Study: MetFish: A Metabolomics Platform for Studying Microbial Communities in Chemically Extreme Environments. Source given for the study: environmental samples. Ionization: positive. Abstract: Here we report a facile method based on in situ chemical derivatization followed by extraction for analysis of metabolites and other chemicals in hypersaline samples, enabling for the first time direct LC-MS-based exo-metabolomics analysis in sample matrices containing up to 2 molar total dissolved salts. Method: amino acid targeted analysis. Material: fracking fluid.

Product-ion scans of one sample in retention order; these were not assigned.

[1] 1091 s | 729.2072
#Ion m/z	Relative intensity
171.1046	21.1
174.0917	8.5
186.0918	100.0
187.0953	13.3
235.0665	20.9
250.0536	11.4
315.0805	18.6
337.1225	64.1
338.1784	28.7
350.1301	25.1
351.1355	8.2
356.1442	22.3
357.1501	10.3
382.1024	11.0
433.1227	11.0
488.1671	11.5
503.1885	41.9
517.2040	15.0
520.1373	8.1
535.1601	22.6
536.1710	9.5
551.1918	35.6

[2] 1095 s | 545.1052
#Ion m/z	Relative intensity
88.0223	31.3
160.0760	5.1
170.0967	6.2
171.1046	20.8
174.0918	20.4
186.0918	100.0
187.0953	13.9
203.0945	21.0
203.9401	9.1
233.0690	6.6
235.0667	18.5
236.0738	10.8
254.0485	12.7
282.0436	41.7
283.0507	11.9
302.9181	23.6
304.9155	86.2
305.9171	5.6
350.1301	18.0
356.1440	15.9
382.1023	7.1
435.1384	8.2

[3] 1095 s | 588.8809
#Ion m/z	Relative intensity
88.0222	100.0
171.1045	4.6
174.0917	4.9
186.0917	22.3
229.9064	5.2
235.0664	4.5
236.0379	10.4
348.8929	12.3
351.1381	5.0
357.0827	7.1

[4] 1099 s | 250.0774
#Ion m/z	Relative intensity
169.0890	5.9
170.0971	4.9
171.0917	12.0
171.1047	8.7
173.0966	4.4
185.1075	9.1
187.1120	7.5
215.1071	10.1
235.0666	32.8
236.0618	100.0
250.0783	89.8

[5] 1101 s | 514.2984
#Ion m/z	Relative intensity
77.0920	14.6
88.0223	5.7
146.0967	4.0
158.1543	5.4
170.0967	11.5
171.1044	10.3
172.0760	18.4
174.0917	33.0
186.0917	22.7
202.0864	7.5
203.0943	6.2
234.0587	12.9
235.0652	4.6
236.0744	11.7
252.0687	7.7
310.1428	7.8
335.0679	4.2
342.1282	13.3
357.1518	100.0
358.1553	8.5

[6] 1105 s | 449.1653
#Ion m/z	Relative intensity
139.0889	19.3
140.0926	100.0
170.0965	21.6
170.1162	13.7
171.1049	5.7
174.0917	14.7
186.0917	4.2
199.1014	4.3
215.1095	11.1
234.0587	7.1
235.0665	21.0
263.0701	14.3
337.0240	4.1

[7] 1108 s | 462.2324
#Ion m/z	Relative intensity
77.0920	61.3
130.0656	4.9
170.0968	33.7
171.1046	54.9
172.1093	5.0
174.0917	33.2
182.1739	8.0
186.0918	11.5
187.1125	4.3
202.0867	7.5
234.0587	37.3
235.0630	6.5
246.1804	4.1
252.0693	11.0
310.1428	100.0
311.1458	12.4
415.2260	4.7

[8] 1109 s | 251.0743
#Ion m/z	Relative intensity
170.0969	6.8
171.1045	11.9
236.0618	100.0
237.0646	13.1

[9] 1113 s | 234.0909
#Ion m/z	Relative intensity
140.0927	4.8
141.0686	10.0
170.0968	34.6
171.1046	65.4
174.0916	14.7
186.0918	100.0
202.0866	4.1
203.0943	9.0
206.0638	18.0
217.0559	12.1

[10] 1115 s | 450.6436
#Ion m/z	Relative intensity
139.0889	4.2
140.0926	100.0
146.0965	4.9
156.0876	6.3
169.1043	7.8
170.0968	68.5
171.1039	13.6
171.1192	62.2
174.0917	33.4
186.0918	9.1
200.1047	18.8
202.0866	8.6
216.1129	37.3
234.0585	17.0
235.0663	13.5
252.0689	8.1
263.0698	27.9

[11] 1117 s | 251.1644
#Ion m/z	Relative intensity
125.0349	4.7
170.0965	7.4
171.1044	13.1
236.0618	100.0
237.0643	12.9

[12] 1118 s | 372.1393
#Ion m/z	Relative intensity
114.0555	13.7
137.0713	12.8
138.0791	100.0
139.0831	4.1
158.1543	5.2
174.0918	7.2
186.0917	4.9
218.0639	16.9
268.2636	4.2
372.1350	4.5

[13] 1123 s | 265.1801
#Ion m/z	Relative intensity
88.0211	15.9
123.0809	5.6
157.0889	9.6
170.0968	4.3
171.1045	15.7
172.0760	11.6
186.0918	9.5
220.9906	5.4
250.0775	100.0
251.0807	11.0
265.1792	6.3

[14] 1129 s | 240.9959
#Ion m/z	Relative intensity
88.0222	100.0
95.0862	4.6
109.1017	5.9
119.9941	61.2
223.0637	4.2
225.0433	20.0

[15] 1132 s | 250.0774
#Ion m/z	Relative intensity
123.0809	11.0
170.0967	4.5
171.0913	7.0
171.1045	7.7
185.1077	6.2
236.0618	100.0
250.0770	70.6

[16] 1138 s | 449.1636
#Ion m/z	Relative intensity
139.0890	16.7
140.0927	100.0
170.0966	6.1
170.1165	9.0
171.1042	4.0
174.0917	17.1
186.0918	5.8
202.0867	4.3
215.1096	8.0
234.0587	7.0
235.0666	20.6
263.0701	11.2

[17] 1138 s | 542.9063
#Ion m/z	Relative intensity
88.0222	65.5
174.0918	4.8
186.0921	5.7
201.9420	21.1
302.9180	100.0
303.9194	4.8

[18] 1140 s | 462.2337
#Ion m/z	Relative intensity
77.0920	64.5
170.0967	49.7
171.1044	56.5
172.1077	4.9
174.0917	24.8
182.1737	8.9
186.0915	13.5
202.0858	4.4
234.0588	37.5
235.0620	6.2
252.0691	14.8
310.1427	100.0
311.1455	11.7
415.2248	4.3

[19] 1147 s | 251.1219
#Ion m/z	Relative intensity
84.0442	9.2
170.0968	4.9
171.1045	7.3
236.0618	100.0
237.0626	14.3

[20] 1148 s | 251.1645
#Ion m/z	Relative intensity
81.0694	7.7
84.0439	32.9
170.0967	5.9
171.1046	7.3
236.0618	100.0
237.0625	14.0

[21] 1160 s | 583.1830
#Ion m/z	Relative intensity
81.0707	5.2
84.9604	100.0
88.0223	6.3
95.0862	4.3
102.9709	22.6
120.9814	11.7
171.1045	4.0
174.0916	6.2
186.0918	5.7
334.0717	30.1
352.0822	26.4
520.1373	5.8

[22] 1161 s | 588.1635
#Ion m/z	Relative intensity
88.0222	100.0
174.0916	4.7
186.0919	4.3
229.9066	5.0
283.0255	11.0
321.0417	6.8
348.8928	10.6

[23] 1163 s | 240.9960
#Ion m/z	Relative intensity
72.0452	5.0
88.0222	12.9
119.9941	9.0
167.9940	5.9
222.0410	100.0
223.0440	24.3
224.0361	11.2

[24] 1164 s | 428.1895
#Ion m/z	Relative intensity
72.0452	41.9
123.0809	4.3
135.0808	24.7
173.0964	5.1
191.1071	100.0
192.1104	7.8
428.1898	13.4

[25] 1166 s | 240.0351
#Ion m/z	Relative intensity
72.0452	48.3
88.0222	9.4
167.9940	4.5
222.0410	100.0
223.0440	10.6

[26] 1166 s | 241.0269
#Ion m/z	Relative intensity
72.0452	24.5
88.0222	12.9
119.9942	6.4
167.9939	5.3
222.0409	100.0
223.0439	22.7
224.0365	12.3

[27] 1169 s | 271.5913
#Ion m/z	Relative intensity
195.1384	100.0
208.2066	4.0
254.2118	17.6
255.1596	45.1

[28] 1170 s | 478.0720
#Ion m/z	Relative intensity
88.0222	56.6
92.0471	34.4
119.9941	100.0
151.9661	9.0
170.0969	4.0
174.0917	13.7
186.0917	8.2
234.0588	4.2
265.1006	5.2
266.0308	25.5

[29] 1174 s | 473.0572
#Ion m/z	Relative intensity
88.0222	69.3
88.0398	31.1
119.9940	100.0
151.9659	10.1
174.0916	9.0
186.0917	6.5
266.0306	37.5
353.0628	4.7
354.0706	6.5

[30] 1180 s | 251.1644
#Ion m/z	Relative intensity
84.0439	17.6
170.0966	4.7
171.1038	7.6
236.0618	100.0
237.0623	12.9

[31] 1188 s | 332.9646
#Ion m/z	Relative intensity
88.0222	10.0
97.0654	4.7
121.1016	4.1
123.0809	4.5
130.1594	9.4
166.9862	39.6
170.0966	4.3
171.1046	22.0
172.0760	16.6
174.0554	15.5
174.0915	7.0
186.0918	100.0
188.0710	5.6
332.9649	31.4

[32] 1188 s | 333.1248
#Ion m/z	Relative intensity
88.0222	12.1
95.0861	4.6
123.0807	4.6
130.1592	5.0
157.0891	5.4
166.9861	38.1
170.0967	6.2
171.1045	43.2
172.0760	16.6
174.0553	15.1
174.0914	6.6
186.0917	100.0
188.0711	6.7
333.1292	10.6

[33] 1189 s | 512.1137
#Ion m/z	Relative intensity
88.0222	100.0
119.9941	30.5
130.0654	8.0
157.0526	33.6
158.0605	10.5
170.0971	4.9
171.1044	5.7
174.0918	9.7
186.0918	4.6
218.0639	7.3
235.0666	18.7
261.0518	52.4
262.0540	8.5
299.1550	4.5
311.1548	9.5

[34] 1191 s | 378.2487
#Ion m/z	Relative intensity
132.0813	5.0
144.0088	26.8
160.0760	10.3
171.1045	100.0
172.1075	8.7
174.0916	21.1
175.0989	5.7
186.0917	28.5
203.0945	42.7
204.0979	4.6
218.0636	7.9
235.0664	42.6
236.0736	15.5
263.1056	8.1
278.1291	7.1
314.1062	4.4

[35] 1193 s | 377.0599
#Ion m/z	Relative intensity
132.0810	10.8
144.0087	40.4
160.0759	22.5
171.1044	57.5
174.0137	4.1
174.0915	48.2
175.0993	12.5
186.0915	66.2
188.0707	6.8
203.0942	100.0
218.0635	12.8
234.0790	4.1
235.0662	60.3
236.0741	16.9
263.1053	12.4
278.1287	11.0
314.1056	5.8

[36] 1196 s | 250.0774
#Ion m/z	Relative intensity
81.0705	4.0
84.0450	19.3
171.0915	5.3
171.1045	6.9
185.1078	4.4
236.0618	100.0
250.0773	52.5

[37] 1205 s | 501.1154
#Ion m/z	Relative intensity
160.0760	5.5
170.0967	4.9
171.1045	7.7
174.0917	20.8
184.0761	15.2
185.0839	62.1
186.0887	6.4
203.0944	21.2
236.0744	7.4
266.0485	100.0
267.0547	17.8

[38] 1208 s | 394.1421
#Ion m/z	Relative intensity
129.1050	4.9
132.0810	4.1
156.0812	7.2
157.0889	13.0
160.0759	12.2
172.0759	100.0
173.0797	9.6
188.0709	4.3
220.0429	5.6
237.0587	10.2
249.0542	18.2

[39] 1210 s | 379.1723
#Ion m/z	Relative intensity
113.0796	5.5
116.0532	5.5
144.0087	4.1
146.0060	5.8
160.0758	5.1
170.0967	30.9
171.1045	100.0
172.1075	14.2
174.0916	34.7
175.0959	5.5
186.0913	33.0
187.0953	6.5
187.1124	4.9
201.1237	7.2
202.0865	6.4
203.0943	14.4
204.0976	5.6
208.0682	6.4
234.0585	14.0
235.0656	8.6
236.0723	4.2
322.1348	13.1

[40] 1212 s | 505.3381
#Ion m/z	Relative intensity
170.0968	7.7
171.1044	13.1
174.0916	20.5
175.0953	5.9
185.0838	22.1
186.0916	52.1
187.0943	8.6
203.0944	13.6
234.0583	4.6
266.0487	11.4
267.0522	15.6
268.0441	39.4
269.0483	18.1
270.0499	11.7
344.2337	100.0
345.2372	12.0
376.2601	61.5
377.2635	9.1
386.2445	22.9
388.2601	90.7
389.2630	14.4
398.1308	9.7

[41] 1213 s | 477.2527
#Ion m/z	Relative intensity
77.0920	16.5
88.0222	8.1
92.1109	22.9
119.9940	7.7
170.0966	14.3
171.1045	39.6
172.1083	4.6
174.0916	22.4
186.0916	9.6
197.1928	6.4
202.0867	4.4
234.0587	26.8
235.0625	4.0
252.0679	5.6
325.1617	100.0
326.1649	11.2
430.2444	9.3

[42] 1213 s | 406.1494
#Ion m/z	Relative intensity
170.0967	14.3
171.1045	18.3
172.0759	8.8
174.0916	27.1
186.0915	100.0
202.0864	6.0
234.0585	12.1
251.0743	10.4
263.0697	11.1

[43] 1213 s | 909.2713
#Ion m/z	Relative intensity
129.1050	5.8
170.0967	14.9
171.1045	10.0
172.0760	7.3
174.0916	29.1
184.0761	7.3
185.0838	24.2
186.0916	47.7
187.0952	8.0
202.0865	6.7
203.0942	6.0
234.0586	11.1
266.0485	100.0
267.0531	20.5
408.1585	7.7
409.1650	33.2

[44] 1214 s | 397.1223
#Ion m/z	Relative intensity
170.0965	11.1
171.1043	20.4
174.0913	15.8
186.0910	100.0
234.0578	6.4
250.0764	9.2
261.0685	11.4

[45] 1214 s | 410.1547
#Ion m/z	Relative intensity
129.1050	46.4
131.0496	5.8
146.0964	7.8
157.0888	32.8
158.0924	5.2
170.0967	100.0
171.1012	22.4
172.0760	37.1
172.1076	4.6
173.0801	6.0
174.0917	44.1
175.0952	7.6
186.0916	12.0
187.0949	4.4
202.0866	9.5
234.0586	21.1
235.0621	5.7
237.0582	5.2
249.0549	5.6
252.0692	14.0
362.1547	6.4
394.1407	9.4

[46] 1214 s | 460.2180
#Ion m/z	Relative intensity
75.0762	4.3
122.0848	19.2
170.0966	35.7
171.1014	5.0
174.0916	22.9
202.0865	5.3
234.0587	44.4
235.0619	5.0
310.1426	100.0
311.1458	9.9

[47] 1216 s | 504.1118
#Ion m/z	Relative intensity
160.0764	5.6
170.0966	16.9
171.1045	28.7
172.1079	10.0
174.0916	20.6
175.0955	7.2
184.0758	20.6
185.0837	75.2
186.0877	34.9
187.0897	7.1
203.0941	17.3
204.0973	7.3
236.0752	5.7
238.0696	4.6
266.0484	100.0
267.0521	62.1
268.0443	82.2
269.0483	26.0
344.2340	6.2
388.2618	4.5

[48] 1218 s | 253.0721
#Ion m/z	Relative intensity
157.0889	6.2
160.0760	4.0
170.0966	29.0
171.1044	68.7
172.1080	14.1
174.0916	14.7
175.0951	4.3
175.1482	4.1
186.0912	4.2
203.0944	5.7
207.0506	8.2
217.1589	5.3
221.0650	15.4
222.0737	37.9
223.0782	9.6
237.0459	100.0
237.0638	24.7
238.0504	17.7
253.0700	83.7

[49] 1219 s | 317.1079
#Ion m/z	Relative intensity
160.0760	6.9
170.0967	6.6
171.1045	100.0
174.0916	22.8
182.0963	4.1
186.0917	5.2
196.1124	8.1
203.0944	31.6
210.1280	6.5
211.1357	6.0
218.0638	12.6
220.0795	4.0
221.1203	4.9
224.1434	5.3
234.0586	4.3
236.0744	22.9
236.1436	22.0
238.1228	4.4
239.1305	6.1
254.1551	5.9
300.1057	4.5
303.0929	6.4

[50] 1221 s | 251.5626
#Ion m/z	Relative intensity
170.0965	5.6
171.1045	28.5
172.1081	31.1
174.0921	4.4
203.0938	6.0
204.0977	8.5
205.0528	5.7
206.0595	15.7
207.0525	4.5
219.0702	5.0
220.0761	48.3
221.0833	100.0
222.0740	27.8
236.0630	55.1
237.0458	8.7
237.0660	13.3

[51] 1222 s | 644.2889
#Ion m/z	Relative intensity
129.1050	13.1
170.0967	12.2
171.1044	7.0
172.0759	10.3
174.0917	19.8
186.0917	22.4
202.0864	4.3
234.0587	10.7
236.0744	11.5
252.0689	6.7
338.1782	10.4
350.1653	4.7
362.1568	4.2
379.1118	4.6
382.1378	10.3
394.1419	5.1
399.1390	5.3
408.1609	7.9
409.1652	100.0
410.1683	9.1
432.0975	6.4

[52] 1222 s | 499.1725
#Ion m/z	Relative intensity
170.0967	16.6
171.1046	8.8
174.0916	5.9
184.0760	7.8
185.0839	35.7
219.0719	4.8
220.0794	19.6
238.0536	9.4
250.0900	77.8
251.0932	6.4
266.0485	100.0
391.0886	4.6

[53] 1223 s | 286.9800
#Ion m/z	Relative intensity
88.0222	14.1
119.9941	100.0
167.0732	6.3

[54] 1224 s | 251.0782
#Ion m/z	Relative intensity
171.1047	33.9
172.1080	7.7
203.0945	10.7
204.0488	7.0
205.0560	20.8
206.0593	4.1
219.0715	41.7
220.0792	100.0
221.0833	25.4
222.0742	5.0
235.0666	31.7
236.0636	11.0

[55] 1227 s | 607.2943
#Ion m/z	Relative intensity
92.1109	18.3
146.0970	4.0
170.0967	15.9
171.1045	8.1
172.0759	17.3
174.0916	36.2
186.0916	31.2
199.0432	4.7
202.0866	8.8
220.9909	5.0
234.0586	14.8
243.0844	6.4
250.0910	6.5
252.0685	7.3
325.1613	10.8
357.1472	7.8
365.1532	4.0
371.1678	4.7
372.1706	100.0
373.1736	6.9

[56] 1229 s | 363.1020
#Ion m/z	Relative intensity
171.1044	18.0
174.0916	4.6
186.0913	100.0
250.0769	12.7

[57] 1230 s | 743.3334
#Ion m/z	Relative intensity
92.1109	18.7
157.0890	4.5
170.0967	19.8
171.1045	9.1
172.0760	12.2
174.0917	22.7
186.0917	17.2
202.0867	5.0
234.0587	11.9
252.0686	6.5
325.1617	10.4
357.1472	9.3
371.1667	7.7
372.1708	100.0
373.1735	8.9

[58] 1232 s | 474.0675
#Ion m/z	Relative intensity
132.0810	6.8
160.0760	12.6
171.1045	100.0
172.1078	6.7
174.0916	26.5
175.0994	7.7
188.0713	4.1
203.0944	58.4
204.0979	5.4
236.0743	48.1
410.1067	4.5

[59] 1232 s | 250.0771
#Ion m/z	Relative intensity
171.1045	29.1
203.0943	7.2
205.0559	15.9
218.0637	12.8
219.0715	41.1
220.0794	100.0
221.0827	10.1
235.0665	29.0
236.0618	10.0

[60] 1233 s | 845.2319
#Ion m/z	Relative intensity
92.1109	16.7
160.0760	4.9
170.0967	11.9
171.1045	13.8
172.0760	10.6
174.0917	33.0
175.0963	4.1
186.0917	39.1
187.0953	6.4
202.0865	5.5
203.0944	18.0
234.0588	12.1
236.0745	15.4
252.0685	6.5
325.1619	10.9
357.1472	7.0
371.1655	12.6
372.1708	100.0
373.1751	8.9

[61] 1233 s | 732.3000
#Ion m/z	Relative intensity
170.0966	18.8
171.1045	44.7
172.0760	6.2
172.1079	5.7
174.0916	13.0
186.0916	100.0
187.0950	13.0
234.0586	6.9
235.0636	4.2
250.0773	8.3
319.1478	5.0
338.1781	8.4
364.1456	60.7
365.1526	62.2
366.1564	39.9
367.1529	45.3
368.1538	11.5
371.1628	23.5
372.1693	11.0
517.2037	4.3
524.2219	4.4

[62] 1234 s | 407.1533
#Ion m/z	Relative intensity
128.1014	8.1
146.0967	4.2
170.0967	23.2
171.1045	25.6
172.0759	13.0
174.0916	33.8
186.0916	100.0
202.0865	7.8
234.0586	14.9
251.0741	10.6
252.0689	4.3
263.0699	14.1

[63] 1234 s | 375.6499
#Ion m/z	Relative intensity
92.1109	68.0
147.1000	6.3
157.0884	7.5
158.0924	36.9
161.0786	5.3
170.0967	13.2
171.1002	100.0
172.0759	9.1
172.1073	14.9
173.0795	60.8
173.1078	5.3
174.0926	15.5
175.0952	65.7
176.0983	5.5
186.0922	13.0
187.0951	12.4
203.0902	18.3
220.9903	7.4
237.0574	31.7
255.0663	11.2
328.1622	29.0
360.1480	38.3
